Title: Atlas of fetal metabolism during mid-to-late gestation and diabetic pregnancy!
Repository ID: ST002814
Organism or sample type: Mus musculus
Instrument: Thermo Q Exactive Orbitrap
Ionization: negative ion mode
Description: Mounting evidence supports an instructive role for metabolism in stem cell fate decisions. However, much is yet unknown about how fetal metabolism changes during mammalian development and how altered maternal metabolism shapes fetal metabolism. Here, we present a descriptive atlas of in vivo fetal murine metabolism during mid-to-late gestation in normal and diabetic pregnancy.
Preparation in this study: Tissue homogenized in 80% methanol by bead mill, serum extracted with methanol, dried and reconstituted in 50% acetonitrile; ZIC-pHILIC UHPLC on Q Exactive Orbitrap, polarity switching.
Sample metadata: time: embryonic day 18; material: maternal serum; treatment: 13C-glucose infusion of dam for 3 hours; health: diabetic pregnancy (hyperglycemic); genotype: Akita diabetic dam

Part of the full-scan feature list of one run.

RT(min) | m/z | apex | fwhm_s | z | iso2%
11.97 | 182.935 | 1.0e5 | 38 | - | -
11.97 | 287.038 | 7.9e4 | 37 | - | -
11.97 | 254.912 | 1.9e4 | 82 | - | -
11.97 | 94.969 | 1.9e4 | 51 | - | -
11.97 | 374.132 | 1.5e4 | 26 | - | -
11.97 | 276.894 | 1.5e4 | 76 | - | -
11.97 | 305.061 | 1.4e4 | 24 | - | -
12.03 | 194.904 | 3.1e5 | 66 | - | -
12.03 | 174.945 | 1.1e5 | 89 | - | -
12.03 | 182.987 | 9.0e4 | 47 | - | -
12.03 | 182.954 | 8.5e4 | 85 | - | -
12.03 | 246.990 | 8.2e4 | 20 | - | -
12.03 | 194.945 | 7.8e4 | 85 | - | -
12.03 | 117.927 | 7.7e4 | 30 | - | -
12.03 | 343.033 | 4.3e4 | 30 | - | -
12.03 | 191.045 | 3.7e4 | 34 | - | -
12.03 | 455.125 | 3.5e4 | 26 | - | -
12.03 | 196.893 | 2.8e4 | 30 | - | -
12.03 | 184.953 | 2.5e4 | 291 | - | -
12.03 | 359.106 | 2.2e4 | 23 | - | -
12.03 | 381.087 | 1.9e4 | 30 | - | -
12.03 | 169.086 | 1.5e4 | 85 | - | -
12.03 | 400.988 | 1.5e4 | 17 | - | -
12.08 | 319.062 | 4.5e5 | 26 | 1 | 7
12.08 | 229.079 | 3.4e5 | 23 | 1 | -
12.08 | 433.143 | 2.3e5 | 23 | 1 | -
12.08 | 353.177 | 2.2e5 | 20 | 1 | -
12.08 | 243.074 | 2.0e5 | 20 | - | -
12.08 | 145.090 | 2.0e5 | 13 | - | -
12.08 | 145.114 | 1.8e5 | 13 | - | -
12.08 | 481.271 | 1.2e5 | 17 | - | -
12.08 | 216.927 | 9.6e4 | 82 | - | -
12.08 | 419.148 | 9.3e4 | 23 | - | -
12.08 | 308.056 | 8.5e4 | 92 | - | -
12.08 | 145.089 | 7.8e4 | 17 | - | -
12.08 | 334.140 | 7.7e4 | 23 | - | -
12.08 | 281.030 | 7.2e4 | 23 | - | -
12.08 | 385.014 | 7.1e4 | 27 | - | -
12.08 | 245.149 | 5.1e4 | 37 | - | -
12.08 | 115.919 | 4.9e4 | 26 | - | -
12.08 | 449.117 | 4.8e4 | 23 | - | -
12.08 | 521.263 | 4.6e4 | 17 | - | -
12.08 | 601.230 | 4.2e4 | 23 | - | -
12.08 | 195.904 | 4.2e4 | 70 | - | -
12.08 | 476.143 | 4.1e4 | 23 | - | -
12.08 | 267.035 | 4.0e4 | 33 | - | -
12.08 | 145.106 | 3.7e4 | 20 | - | -
12.08 | 245.022 | 3.7e4 | 23 | - | -
12.08 | 120.011 | 3.5e4 | 59 | - | -
12.08 | 327.048 | 3.4e4 | 20 | - | -
12.08 | 176.934 | 3.3e4 | 92 | - | -
12.08 | 325.160 | 3.0e4 | 20 | - | -
12.08 | 524.983 | 2.6e4 | 26 | - | -
12.08 | 195.050 | 2.6e4 | 30 | - | -
12.08 | 356.896 | 2.6e4 | 65 | - | -
12.08 | 198.916 | 2.4e4 | 79 | - | -
12.08 | 118.925 | 2.1e4 | 33 | - | -
12.08 | 428.994 | 2.1e4 | 23 | - | -
12.08 | 397.039 | 2.1e4 | 26 | - | -
12.08 | 553.101 | 2.1e4 | 23 | - | -
12.08 | 285.015 | 1.9e4 | 17 | - | -
12.08 | 188.092 | 1.9e4 | 33 | - | -
12.08 | 140.070 | 1.9e4 | 280 | - | -
12.08 | 475.133 | 1.8e4 | 23 | - | -
12.08 | 338.885 | 1.8e4 | 78 | - | -
12.08 | 192.910 | 1.7e4 | 66 | - | -
12.08 | 504.984 | 1.6e4 | 26 | - | -
12.08 | 173.091 | 1.6e4 | 43 | - | -
12.08 | 201.032 | 1.6e4 | 13 | - | -
12.08 | 595.093 | 1.6e4 | 20 | - | -
12.08 | 351.018 | 1.5e4 | 26 | - | -
12.08 | 336.886 | 1.5e4 | 30 | - | -
12.08 | 411.148 | 1.5e4 | 13 | - | -
12.08 | 316.888 | 1.4e4 | 101 | - | -
12.08 | 216.917 | 1.4e4 | 79 | - | -
12.08 | 358.885 | 1.3e4 | 17 | - | -
12.08 | 581.224 | 1.3e4 | 17 | - | -
12.08 | 125.023 | 1.3e4 | 312 | - | -
12.14 | 237.123 | 3.9e5 | 382 | 1 | -
12.14 | 169.097 | 3.1e5 | 26 | 1 | -
12.14 | 291.203 | 2.9e5 | 17 | 1 | -
12.14 | 146.094 | 1.7e5 | 20 | - | -
12.14 | 241.085 | 1.6e5 | 23 | - | -
12.14 | 329.158 | 1.1e5 | 17 | - | -
12.14 | 397.166 | 9.6e4 | 20 | 1 | -
12.14 | 356.184 | 9.4e4 | 20 | 1 | -
12.14 | 345.058 | 8.9e4 | 23 | - | -
12.14 | 96.959 | 7.1e4 | 47 | - | -
12.14 | 423.035 | 6.5e4 | 20 | - | -
12.14 | 351.181 | 5.7e4 | 26 | - | -
12.14 | 245.053 | 5.3e4 | 23 | - | -
12.14 | 479.275 | 4.8e4 | 20 | - | -
12.14 | 331.182 | 4.7e4 | 20 | - | -
12.14 | 154.060 | 4.6e4 | 26 | - | -
12.14 | 447.006 | 4.4e4 | 26 | - | -
12.14 | 118.049 | 4.0e4 | 53 | - | -
12.14 | 591.122 | 4.0e4 | 20 | - | -
12.14 | 199.068 | 4.0e4 | 23 | - | -
12.14 | 413.138 | 3.9e4 | 20 | - | -
12.14 | 165.063 | 3.9e4 | 23 | - | -
